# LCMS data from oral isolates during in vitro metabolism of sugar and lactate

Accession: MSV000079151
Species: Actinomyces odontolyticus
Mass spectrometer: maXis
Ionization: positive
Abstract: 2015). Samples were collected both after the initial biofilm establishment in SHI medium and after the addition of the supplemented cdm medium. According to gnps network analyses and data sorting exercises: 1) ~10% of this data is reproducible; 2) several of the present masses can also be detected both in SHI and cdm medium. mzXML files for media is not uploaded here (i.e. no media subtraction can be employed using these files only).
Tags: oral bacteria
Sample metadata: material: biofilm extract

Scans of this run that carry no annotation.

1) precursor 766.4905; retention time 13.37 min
m/z 150.130 (I 98)
m/z 172.121 (I 86)
m/z 226.953 (I 156)
m/z 452.517 (I 75)
m/z 455.341 (I 81)
m/z 457.307 (I 77)
m/z 551.351 (I 285)
m/z 552.362 (I 75)
m/z 577.364 (I 160)
m/z 578.375 (I 222)
m/z 763.508 (I 90)
m/z 763.566 (I 72)
m/z 764.524 (I 96)
m/z 766.491 (I 999)

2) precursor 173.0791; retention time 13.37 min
m/z 120.082 (I 72)
m/z 135.105 (I 160)
m/z 159.093 (I 77)
m/z 160.099 (I 102)
m/z 173.078 (I 999)

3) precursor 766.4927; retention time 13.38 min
m/z 108.078 (I 270)
m/z 150.131 (I 461)
m/z 158.961 (I 284)
m/z 172.117 (I 194)
m/z 184.072 (I 369)
m/z 211.101 (I 205)
m/z 226.950 (I 388)
m/z 459.319 (I 183)
m/z 473.837 (I 211)
m/z 577.381 (I 281)
m/z 584.507 (I 177)
m/z 685.423 (I 234)
m/z 764.530 (I 501)
m/z 766.492 (I 999)

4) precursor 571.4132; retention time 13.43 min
m/z 159.138 (I 178)
m/z 173.156 (I 388)
m/z 175.134 (I 171)
m/z 185.132 (I 311)
m/z 214.155 (I 588)
m/z 220.081 (I 207)
m/z 233.170 (I 164)
m/z 243.175 (I 999)
m/z 256.158 (I 164)
m/z 272.199 (I 269)
m/z 272.696 (I 278)
m/z 371.234 (I 222)
m/z 387.267 (I 178)
m/z 534.039 (I 210)

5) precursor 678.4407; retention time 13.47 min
m/z 150.128 (I 84)
m/z 351.299 (I 69)
m/z 439.205 (I 80)
m/z 463.302 (I 390)
m/z 464.305 (I 186)
m/z 472.909 (I 93)
m/z 489.314 (I 168)
m/z 490.325 (I 135)
m/z 491.326 (I 80)
m/z 495.262 (I 72)
m/z 675.385 (I 76)
m/z 675.662 (I 75)
m/z 676.451 (I 128)
m/z 678.438 (I 999)

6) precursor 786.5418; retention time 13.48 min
m/z 122.098 (I 122)
m/z 124.086 (I 81)
m/z 129.990 (I 61)
m/z 150.126 (I 75)
m/z 184.071 (I 109)
m/z 244.978 (I 52)
m/z 311.929 (I 53)
m/z 385.281 (I 68)
m/z 663.443 (I 68)
m/z 663.908 (I 53)
m/z 725.552 (I 67)
m/z 779.546 (I 55)
m/z 783.588 (I 65)
m/z 786.536 (I 999)

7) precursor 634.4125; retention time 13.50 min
m/z 150.127 (I 120)
m/z 172.113 (I 55)
m/z 211.107 (I 61)
m/z 419.277 (I 623)
m/z 420.279 (I 131)
m/z 421.279 (I 68)
m/z 445.294 (I 287)
m/z 446.293 (I 60)
m/z 631.449 (I 93)
m/z 632.432 (I 110)
m/z 632.516 (I 85)
m/z 632.570 (I 60)
m/z 632.609 (I 80)
m/z 634.410 (I 999)

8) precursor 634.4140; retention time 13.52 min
m/z 136.115 (I 75)
m/z 150.127 (I 78)
m/z 172.116 (I 61)
m/z 362.934 (I 63)
m/z 419.277 (I 490)
m/z 420.277 (I 220)
m/z 445.288 (I 219)
m/z 446.295 (I 63)
m/z 631.439 (I 71)
m/z 631.581 (I 84)
m/z 632.438 (I 126)
m/z 632.520 (I 73)
m/z 632.616 (I 89)
m/z 634.412 (I 999)

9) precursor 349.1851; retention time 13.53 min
m/z 132.092 (I 88)
m/z 146.939 (I 72)
m/z 150.123 (I 110)
m/z 164.140 (I 77)
m/z 184.077 (I 122)
m/z 264.267 (I 115)
m/z 284.232 (I 70)
m/z 307.265 (I 72)
m/z 347.145 (I 58)
m/z 347.215 (I 77)
m/z 347.364 (I 86)
m/z 349.182 (I 999)

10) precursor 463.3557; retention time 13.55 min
m/z 129.985 (I 16)
m/z 149.026 (I 17)
m/z 149.043 (I 16)
m/z 155.117 (I 18)
m/z 156.122 (I 18)
m/z 172.113 (I 17)
m/z 199.182 (I 16)
m/z 328.275 (I 18)
m/z 396.388 (I 17)
m/z 418.973 (I 17)
m/z 447.316 (I 19)
m/z 460.390 (I 28)
m/z 461.338 (I 84)
m/z 463.353 (I 999)

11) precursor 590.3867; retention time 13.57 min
m/z 136.111 (I 116)
m/z 150.128 (I 438)
m/z 173.079 (I 361)
m/z 173.149 (I 77)
m/z 215.099 (I 84)
m/z 216.144 (I 113)
m/z 252.865 (I 75)
m/z 375.247 (I 353)
m/z 401.264 (I 186)
m/z 417.288 (I 72)
m/z 587.474 (I 92)
m/z 587.492 (I 133)
m/z 588.543 (I 233)
m/z 590.383 (I 999)

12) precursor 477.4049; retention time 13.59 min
m/z 135.124 (I 14)
m/z 147.117 (I 16)
m/z 150.094 (I 14)
m/z 172.113 (I 20)
m/z 233.120 (I 15)
m/z 270.988 (I 16)
m/z 282.277 (I 37)
m/z 406.372 (I 13)
m/z 439.294 (I 14)
m/z 474.408 (I 19)
m/z 475.096 (I 60)
m/z 475.323 (I 39)
m/z 475.381 (I 20)
m/z 477.402 (I 999)

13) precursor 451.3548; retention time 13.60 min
m/z 193.189 (I 129)
m/z 206.097 (I 84)
m/z 216.921 (I 92)
m/z 226.896 (I 92)
m/z 280.114 (I 110)
m/z 282.273 (I 163)
m/z 303.006 (I 95)
m/z 393.221 (I 97)
m/z 415.323 (I 88)
m/z 421.368 (I 101)
m/z 448.372 (I 101)
m/z 449.280 (I 84)
m/z 449.338 (I 483)
m/z 451.353 (I 999)

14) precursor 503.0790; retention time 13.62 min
m/z 172.114 (I 103)
m/z 282.276 (I 72)
m/z 459.323 (I 135)
m/z 460.335 (I 77)
m/z 461.338 (I 324)
m/z 462.344 (I 113)
m/z 463.351 (I 838)
m/z 464.358 (I 237)
m/z 465.297 (I 999)
m/z 466.303 (I 97)
m/z 500.433 (I 89)
m/z 501.341 (I 90)
m/z 501.386 (I 104)
m/z 503.082 (I 79)

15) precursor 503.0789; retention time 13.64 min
m/z 150.126 (I 153)
m/z 441.297 (I 145)
m/z 459.329 (I 181)
m/z 460.329 (I 154)
m/z 461.338 (I 381)
m/z 462.344 (I 324)
m/z 463.353 (I 999)
m/z 464.359 (I 205)
m/z 465.295 (I 349)
m/z 500.423 (I 176)
m/z 501.266 (I 173)
m/z 501.347 (I 183)
m/z 501.359 (I 164)
m/z 501.423 (I 172)

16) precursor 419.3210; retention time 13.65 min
m/z 95.089 (I 92)
m/z 127.148 (I 159)
m/z 135.110 (I 73)
m/z 149.023 (I 999)
m/z 149.077 (I 61)
m/z 167.033 (I 191)
m/z 197.981 (I 65)
m/z 216.925 (I 94)
m/z 241.161 (I 67)
m/z 275.163 (I 123)
m/z 293.172 (I 106)
m/z 294.182 (I 65)
m/z 393.323 (I 66)
m/z 417.307 (I 65)

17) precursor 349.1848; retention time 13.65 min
m/z 158.965 (I 80)
m/z 164.145 (I 65)
m/z 177.015 (I 66)
m/z 184.077 (I 77)
m/z 253.923 (I 60)
m/z 261.965 (I 48)
m/z 277.094 (I 62)
m/z 291.088 (I 63)
m/z 310.216 (I 64)
m/z 347.226 (I 50)
m/z 347.319 (I 46)
m/z 349.184 (I 999)

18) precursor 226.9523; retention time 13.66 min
m/z 126.967 (I 936)
m/z 128.140 (I 666)
m/z 158.960 (I 587)
m/z 167.145 (I 920)
m/z 170.085 (I 904)
m/z 182.084 (I 761)
m/z 184.209 (I 840)
m/z 185.209 (I 999)
m/z 198.977 (I 492)
m/z 209.111 (I 824)
m/z 212.135 (I 571)
m/z 225.137 (I 714)

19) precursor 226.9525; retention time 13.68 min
m/z 97.104 (I 592)
m/z 116.973 (I 407)
m/z 142.066 (I 302)
m/z 143.956 (I 776)
m/z 145.094 (I 999)
m/z 158.962 (I 776)
m/z 170.085 (I 421)
m/z 211.139 (I 789)
m/z 225.119 (I 736)

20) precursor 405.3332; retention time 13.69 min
m/z 95.087 (I 139)
m/z 135.006 (I 330)
m/z 137.130 (I 116)
m/z 161.133 (I 135)
m/z 167.994 (I 999)
m/z 168.995 (I 214)
m/z 226.947 (I 116)
m/z 229.196 (I 112)
m/z 270.979 (I 112)
m/z 284.289 (I 208)
m/z 323.966 (I 114)
m/z 335.271 (I 122)
m/z 403.311 (I 266)
m/z 405.331 (I 625)

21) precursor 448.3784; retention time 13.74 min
m/z 135.004 (I 104)
m/z 167.998 (I 193)
m/z 240.186 (I 121)
m/z 243.940 (I 126)
m/z 261.022 (I 126)
m/z 270.024 (I 106)
m/z 270.318 (I 104)
m/z 280.050 (I 104)
m/z 407.325 (I 245)
m/z 432.234 (I 111)
m/z 446.234 (I 175)
m/z 446.325 (I 197)
m/z 446.373 (I 345)
m/z 448.379 (I 999)

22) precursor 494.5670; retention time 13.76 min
m/z 242.285 (I 59)
m/z 358.211 (I 25)
m/z 371.339 (I 21)
m/z 390.864 (I 21)
m/z 428.897 (I 21)
m/z 451.349 (I 36)
m/z 452.353 (I 43)
m/z 455.326 (I 32)
m/z 457.324 (I 31)
m/z 491.430 (I 32)
m/z 492.358 (I 38)
m/z 492.400 (I 27)
m/z 492.453 (I 89)
m/z 494.566 (I 999)

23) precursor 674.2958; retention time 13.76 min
m/z 150.128 (I 843)
m/z 156.137 (I 293)
m/z 217.102 (I 345)
m/z 282.094 (I 296)
m/z 314.069 (I 612)
m/z 455.123 (I 335)
m/z 467.316 (I 335)
m/z 561.360 (I 358)
m/z 640.445 (I 309)
m/z 641.437 (I 534)
m/z 671.570 (I 423)
m/z 672.438 (I 303)
m/z 672.630 (I 378)
m/z 674.292 (I 999)

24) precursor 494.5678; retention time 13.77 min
m/z 204.086 (I 30)
m/z 242.290 (I 47)
m/z 282.281 (I 47)
m/z 284.294 (I 24)
m/z 318.004 (I 28)
m/z 451.353 (I 38)
m/z 452.361 (I 30)
m/z 453.325 (I 28)
m/z 455.336 (I 60)
m/z 456.343 (I 36)
m/z 491.423 (I 25)
m/z 492.354 (I 33)
m/z 492.455 (I 112)
m/z 494.565 (I 999)

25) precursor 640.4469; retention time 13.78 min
m/z 150.127 (I 179)
m/z 189.140 (I 36)
m/z 357.200 (I 50)
m/z 597.460 (I 43)
m/z 599.481 (I 62)
m/z 600.478 (I 46)
m/z 617.425 (I 35)
m/z 637.480 (I 49)
m/z 638.138 (I 50)
m/z 638.199 (I 51)
m/z 638.404 (I 42)
m/z 638.489 (I 32)
m/z 638.557 (I 38)
m/z 640.443 (I 999)

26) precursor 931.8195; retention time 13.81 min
m/z 158.962 (I 99)
m/z 200.163 (I 72)
m/z 226.949 (I 120)
m/z 361.276 (I 81)
m/z 420.281 (I 70)
m/z 465.373 (I 76)
m/z 477.402 (I 999)
m/z 477.481 (I 92)
m/z 478.292 (I 74)
m/z 478.400 (I 220)
m/z 479.405 (I 113)
m/z 493.377 (I 97)
m/z 511.056 (I 78)
m/z 560.504 (I 88)

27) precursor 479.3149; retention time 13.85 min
m/z 143.116 (I 63)
m/z 165.164 (I 35)
m/z 199.178 (I 169)
m/z 256.263 (I 42)
m/z 310.309 (I 441)
m/z 311.315 (I 125)
m/z 317.170 (I 57)
m/z 437.342 (I 50)
m/z 441.305 (I 124)
m/z 476.421 (I 53)
m/z 477.303 (I 107)
m/z 477.331 (I 132)
m/z 477.402 (I 430)
m/z 479.313 (I 999)

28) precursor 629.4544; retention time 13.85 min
m/z 150.127 (I 999)
m/z 173.077 (I 161)
m/z 173.152 (I 398)
m/z 185.137 (I 398)
m/z 214.153 (I 493)
m/z 231.197 (I 177)
m/z 243.178 (I 388)
m/z 272.197 (I 306)
m/z 289.241 (I 158)
m/z 301.218 (I 257)
m/z 560.503 (I 543)
m/z 626.555 (I 185)
m/z 627.437 (I 209)
m/z 629.451 (I 642)

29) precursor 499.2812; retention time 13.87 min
m/z 226.950 (I 46)
m/z 310.310 (I 28)
m/z 312.325 (I 9)
m/z 455.328 (I 9)
m/z 458.359 (I 9)
m/z 459.320 (I 11)
m/z 461.340 (I 39)
m/z 462.343 (I 11)
m/z 496.482 (I 11)
m/z 496.572 (I 23)
m/z 497.381 (I 10)
m/z 497.490 (I 21)
m/z 497.607 (I 9)
m/z 499.278 (I 999)

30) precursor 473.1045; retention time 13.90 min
m/z 135.003 (I 55)
m/z 172.114 (I 63)
m/z 200.949 (I 41)
m/z 270.977 (I 53)
m/z 310.310 (I 999)
m/z 311.314 (I 52)
m/z 431.329 (I 57)
m/z 433.344 (I 77)
m/z 470.468 (I 43)
m/z 471.098 (I 47)
m/z 471.320 (I 65)
m/z 473.110 (I 47)

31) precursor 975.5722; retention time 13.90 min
m/z 173.128 (I 122)
m/z 218.116 (I 110)
m/z 226.951 (I 232)
m/z 235.133 (I 126)
m/z 256.059 (I 115)
m/z 286.044 (I 112)
m/z 432.921 (I 128)
m/z 463.360 (I 119)
m/z 499.279 (I 999)
m/z 500.278 (I 859)
m/z 501.276 (I 169)
m/z 505.345 (I 110)
m/z 534.516 (I 108)
m/z 726.487 (I 110)

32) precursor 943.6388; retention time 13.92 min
m/z 216.924 (I 136)
m/z 217.100 (I 143)
m/z 270.983 (I 212)
m/z 371.876 (I 143)
m/z 379.913 (I 150)
m/z 404.937 (I 136)
m/z 520.375 (I 136)
m/z 537.128 (I 154)
m/z 601.898 (I 143)
m/z 748.516 (I 140)
m/z 782.588 (I 143)
m/z 940.389 (I 152)
m/z 941.662 (I 154)
m/z 943.630 (I 999)

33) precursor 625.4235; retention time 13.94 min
m/z 135.106 (I 80)
m/z 150.127 (I 384)
m/z 151.132 (I 69)
m/z 173.077 (I 67)
m/z 477.987 (I 69)
m/z 539.999 (I 92)
m/z 541.012 (I 63)
m/z 582.477 (I 86)
m/z 602.411 (I 64)
m/z 622.030 (I 508)
m/z 623.028 (I 324)
m/z 623.512 (I 75)
m/z 623.649 (I 66)
m/z 625.421 (I 999)

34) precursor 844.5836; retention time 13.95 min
m/z 107.964 (I 98)
m/z 150.131 (I 210)
m/z 236.165 (I 95)
m/z 270.971 (I 94)
m/z 338.215 (I 91)
m/z 384.383 (I 88)
m/z 424.486 (I 87)
m/z 507.611 (I 100)
m/z 641.441 (I 94)
m/z 779.595 (I 107)
m/z 841.468 (I 119)
m/z 842.481 (I 110)
m/z 842.611 (I 88)
m/z 844.581 (I 999)

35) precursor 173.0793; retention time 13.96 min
m/z 144.078 (I 55)
m/z 158.088 (I 48)
m/z 173.078 (I 999)

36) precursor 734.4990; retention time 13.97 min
m/z 150.128 (I 709)
m/z 151.137 (I 155)
m/z 172.105 (I 153)
m/z 217.102 (I 253)
m/z 226.952 (I 300)
m/z 315.002 (I 153)
m/z 567.887 (I 175)
m/z 590.570 (I 190)
m/z 595.412 (I 165)
m/z 632.435 (I 160)
m/z 730.541 (I 202)
m/z 731.576 (I 344)
m/z 732.562 (I 556)
m/z 734.499 (I 999)

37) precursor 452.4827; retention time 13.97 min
m/z 134.999 (I 153)
m/z 172.163 (I 182)
m/z 200.200 (I 166)
m/z 227.100 (I 155)
m/z 228.227 (I 295)
m/z 242.303 (I 153)
m/z 256.262 (I 406)
m/z 266.162 (I 161)
m/z 303.231 (I 155)
m/z 315.189 (I 166)
m/z 436.681 (I 169)
m/z 449.360 (I 148)
m/z 450.406 (I 258)
m/z 452.483 (I 999)

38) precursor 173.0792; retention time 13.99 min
m/z 118.064 (I 81)
m/z 131.058 (I 54)
m/z 133.082 (I 73)
m/z 135.099 (I 52)
m/z 147.100 (I 30)
m/z 151.071 (I 45)
m/z 159.100 (I 56)
m/z 160.099 (I 59)
m/z 173.078 (I 999)

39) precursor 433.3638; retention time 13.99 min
m/z 123.115 (I 63)
m/z 158.971 (I 123)
m/z 168.989 (I 78)
m/z 182.065 (I 59)
m/z 195.059 (I 70)
m/z 226.949 (I 337)
m/z 259.160 (I 60)
m/z 317.068 (I 85)
m/z 319.159 (I 73)
m/z 386.335 (I 60)
m/z 417.337 (I 73)
m/z 430.300 (I 62)
m/z 431.329 (I 163)
m/z 433.362 (I 999)

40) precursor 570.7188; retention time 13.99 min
m/z 150.128 (I 958)
m/z 151.130 (I 196)
m/z 237.228 (I 158)
m/z 354.289 (I 185)
m/z 528.427 (I 165)
m/z 529.299 (I 183)
m/z 529.440 (I 246)
m/z 530.523 (I 602)
m/z 531.440 (I 394)
m/z 531.530 (I 363)
m/z 567.435 (I 412)
m/z 568.453 (I 291)
m/z 568.592 (I 316)
m/z 570.722 (I 999)

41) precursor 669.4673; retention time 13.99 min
m/z 150.037 (I 70)
m/z 150.127 (I 649)
m/z 217.106 (I 116)
m/z 226.953 (I 181)
m/z 265.974 (I 70)
m/z 284.269 (I 85)
m/z 311.295 (I 97)
m/z 356.322 (I 70)
m/z 466.118 (I 158)
m/z 605.443 (I 91)
m/z 666.605 (I 101)
m/z 667.433 (I 80)
m/z 667.527 (I 96)
m/z 669.466 (I 999)

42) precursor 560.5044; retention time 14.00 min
m/z 104.100 (I 132)
m/z 135.103 (I 181)
m/z 136.109 (I 304)
m/z 150.128 (I 834)
m/z 217.098 (I 134)
m/z 224.117 (I 146)
m/z 281.167 (I 144)
m/z 380.247 (I 130)
m/z 517.440 (I 241)
m/z 519.361 (I 140)
m/z 519.451 (I 142)
m/z 558.495 (I 275)
m/z 558.573 (I 134)
m/z 560.503 (I 999)

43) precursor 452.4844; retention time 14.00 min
m/z 149.133 (I 168)
m/z 154.007 (I 171)
m/z 154.026 (I 183)
m/z 179.174 (I 171)
m/z 217.191 (I 168)
m/z 226.944 (I 165)
m/z 317.032 (I 165)
m/z 388.036 (I 221)
m/z 408.348 (I 168)
m/z 449.368 (I 180)
m/z 450.251 (I 183)
m/z 450.341 (I 307)
m/z 450.396 (I 545)
m/z 452.481 (I 999)

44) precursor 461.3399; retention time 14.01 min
m/z 135.002 (I 77)
m/z 150.983 (I 74)
m/z 165.095 (I 71)
m/z 226.947 (I 77)
m/z 229.162 (I 72)
m/z 358.068 (I 83)
m/z 395.315 (I 70)
m/z 420.355 (I 68)
m/z 421.346 (I 165)
m/z 422.341 (I 75)
m/z 458.470 (I 103)
m/z 459.325 (I 81)
m/z 459.412 (I 166)
m/z 461.336 (I 999)

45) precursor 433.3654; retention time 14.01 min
m/z 158.961 (I 97)
m/z 159.965 (I 72)
m/z 167.995 (I 149)
m/z 168.021 (I 72)
m/z 218.189 (I 80)
m/z 226.953 (I 408)
m/z 227.958 (I 87)
m/z 228.959 (I 81)
m/z 295.266 (I 84)
m/z 304.193 (I 83)
m/z 308.236 (I 79)
m/z 390.884 (I 72)
m/z 431.328 (I 221)
m/z 433.362 (I 999)

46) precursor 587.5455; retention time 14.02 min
m/z 150.129 (I 749)
m/z 179.046 (I 87)
m/z 215.183 (I 99)
m/z 217.088 (I 86)
m/z 239.177 (I 126)
m/z 314.997 (I 124)
m/z 417.248 (I 91)
m/z 449.365 (I 87)
m/z 517.297 (I 87)
m/z 573.464 (I 94)
m/z 584.496 (I 97)
m/z 585.471 (I 258)
m/z 585.889 (I 89)
m/z 587.546 (I 999)

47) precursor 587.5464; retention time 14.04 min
m/z 117.059 (I 80)
m/z 136.114 (I 81)
m/z 150.127 (I 731)
m/z 151.143 (I 95)
m/z 168.904 (I 92)
m/z 172.116 (I 102)
m/z 173.076 (I 71)
m/z 318.001 (I 70)
m/z 345.123 (I 72)
m/z 584.520 (I 130)
m/z 585.385 (I 81)
m/z 585.453 (I 200)
m/z 585.487 (I 164)
m/z 587.548 (I 999)

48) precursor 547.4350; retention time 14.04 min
m/z 135.006 (I 200)
m/z 149.126 (I 227)
m/z 150.127 (I 932)
m/z 164.018 (I 206)
m/z 298.346 (I 276)
m/z 321.327 (I 197)
m/z 503.424 (I 300)
m/z 505.353 (I 272)
m/z 508.461 (I 221)
m/z 508.546 (I 239)
m/z 545.365 (I 281)
m/z 545.492 (I 578)
m/z 545.563 (I 251)
m/z 547.432 (I 999)

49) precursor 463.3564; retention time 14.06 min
m/z 167.996 (I 186)
m/z 197.048 (I 113)
m/z 199.067 (I 115)
m/z 226.951 (I 128)
m/z 234.124 (I 126)
m/z 242.280 (I 205)
m/z 243.209 (I 128)
m/z 327.032 (I 115)
m/z 349.905 (I 113)
m/z 362.931 (I 113)
m/z 421.347 (I 134)
m/z 461.339 (I 999)
m/z 461.404 (I 210)
m/z 463.352 (I 776)

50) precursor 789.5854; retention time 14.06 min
m/z 136.115 (I 86)
m/z 150.127 (I 159)
m/z 217.104 (I 186)
m/z 226.950 (I 191)
m/z 270.978 (I 82)
m/z 449.365 (I 90)
m/z 518.974 (I 88)
m/z 541.373 (I 92)
m/z 596.841 (I 82)
m/z 621.761 (I 82)
m/z 625.936 (I 94)
m/z 787.470 (I 99)
m/z 787.565 (I 169)
m/z 789.584 (I 999)

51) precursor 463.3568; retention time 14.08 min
m/z 157.069 (I 80)
m/z 161.130 (I 72)
m/z 172.118 (I 74)
m/z 188.122 (I 80)
m/z 199.151 (I 75)
m/z 238.164 (I 75)
m/z 279.215 (I 76)
m/z 293.139 (I 76)
m/z 393.888 (I 77)
m/z 421.346 (I 201)
m/z 460.379 (I 136)
m/z 460.393 (I 130)
m/z 461.335 (I 283)
m/z 463.354 (I 999)

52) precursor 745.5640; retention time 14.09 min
m/z 150.127 (I 382)
m/z 151.137 (I 64)
m/z 158.964 (I 93)
m/z 173.080 (I 68)
m/z 300.983 (I 63)
m/z 516.307 (I 64)
m/z 542.930 (I 67)
m/z 560.518 (I 71)
m/z 674.602 (I 92)
m/z 689.999 (I 70)
m/z 706.396 (I 94)
m/z 741.500 (I 83)
m/z 742.473 (I 59)
m/z 745.557 (I 999)

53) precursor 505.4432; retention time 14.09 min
m/z 135.117 (I 152)
m/z 256.261 (I 460)
m/z 284.297 (I 343)
m/z 340.358 (I 156)
m/z 461.339 (I 560)
m/z 462.343 (I 166)
m/z 463.356 (I 999)
m/z 464.357 (I 511)
m/z 465.363 (I 316)
m/z 466.372 (I 211)
m/z 467.334 (I 234)
m/z 502.522 (I 152)
m/z 503.363 (I 203)
m/z 503.431 (I 160)

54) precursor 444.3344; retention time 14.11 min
m/z 116.052 (I 254)
m/z 117.056 (I 130)
m/z 150.131 (I 124)
m/z 151.062 (I 126)
m/z 167.052 (I 141)
m/z 172.119 (I 307)
m/z 224.148 (I 196)
m/z 401.026 (I 261)
m/z 403.021 (I 198)
m/z 441.440 (I 154)
m/z 442.305 (I 168)
m/z 442.354 (I 149)
m/z 442.443 (I 240)
m/z 444.333 (I 999)

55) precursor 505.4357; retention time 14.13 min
m/z 217.200 (I 13)
m/z 256.264 (I 89)
m/z 284.298 (I 48)
m/z 310.312 (I 42)
m/z 311.315 (I 16)
m/z 461.339 (I 20)
m/z 463.354 (I 36)
m/z 464.354 (I 41)
m/z 465.370 (I 35)
m/z 499.961 (I 14)
m/z 502.435 (I 28)
m/z 503.357 (I 16)
m/z 503.441 (I 14)
m/z 505.435 (I 999)

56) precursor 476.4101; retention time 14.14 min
m/z 135.007 (I 123)
m/z 172.114 (I 252)
m/z 173.115 (I 110)
m/z 270.981 (I 149)
m/z 310.308 (I 262)
m/z 311.263 (I 98)
m/z 373.741 (I 112)
m/z 386.174 (I 101)
m/z 433.352 (I 100)
m/z 435.365 (I 113)
m/z 474.300 (I 117)
m/z 474.326 (I 169)
m/z 474.409 (I 184)
m/z 476.414 (I 999)

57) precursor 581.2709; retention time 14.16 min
m/z 116.053 (I 340)
m/z 150.127 (I 428)
m/z 151.132 (I 138)
m/z 172.116 (I 723)
m/z 173.119 (I 156)
m/z 282.275 (I 143)
m/z 375.944 (I 117)
m/z 537.405 (I 128)
m/z 539.434 (I 120)
m/z 540.417 (I 107)
m/z 578.559 (I 141)
m/z 579.410 (I 118)
m/z 579.488 (I 164)
m/z 581.269 (I 999)

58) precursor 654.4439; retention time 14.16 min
m/z 135.104 (I 70)
m/z 150.126 (I 399)
m/z 156.137 (I 70)
m/z 173.078 (I 115)
m/z 214.153 (I 119)
m/z 233.176 (I 70)
m/z 243.179 (I 88)
m/z 272.190 (I 74)
m/z 429.280 (I 84)
m/z 505.430 (I 111)
m/z 589.475 (I 141)
m/z 631.954 (I 75)
m/z 651.517 (I 76)
m/z 654.443 (I 999)

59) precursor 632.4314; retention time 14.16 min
m/z 136.109 (I 89)
m/z 150.127 (I 999)
m/z 151.132 (I 233)
m/z 172.115 (I 101)
m/z 226.950 (I 114)
m/z 347.220 (I 104)
m/z 430.910 (I 114)
m/z 563.467 (I 103)
m/z 564.472 (I 128)
m/z 629.461 (I 101)
m/z 630.452 (I 121)
m/z 630.524 (I 176)
m/z 630.610 (I 166)
m/z 632.426 (I 490)

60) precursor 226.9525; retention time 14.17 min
m/z 119.085 (I 984)
m/z 128.110 (I 861)
m/z 128.143 (I 922)
m/z 149.133 (I 876)
m/z 158.968 (I 707)
m/z 159.960 (I 630)
m/z 170.080 (I 953)
m/z 170.109 (I 476)
m/z 183.093 (I 630)
m/z 184.216 (I 984)
m/z 208.165 (I 830)
m/z 225.099 (I 999)
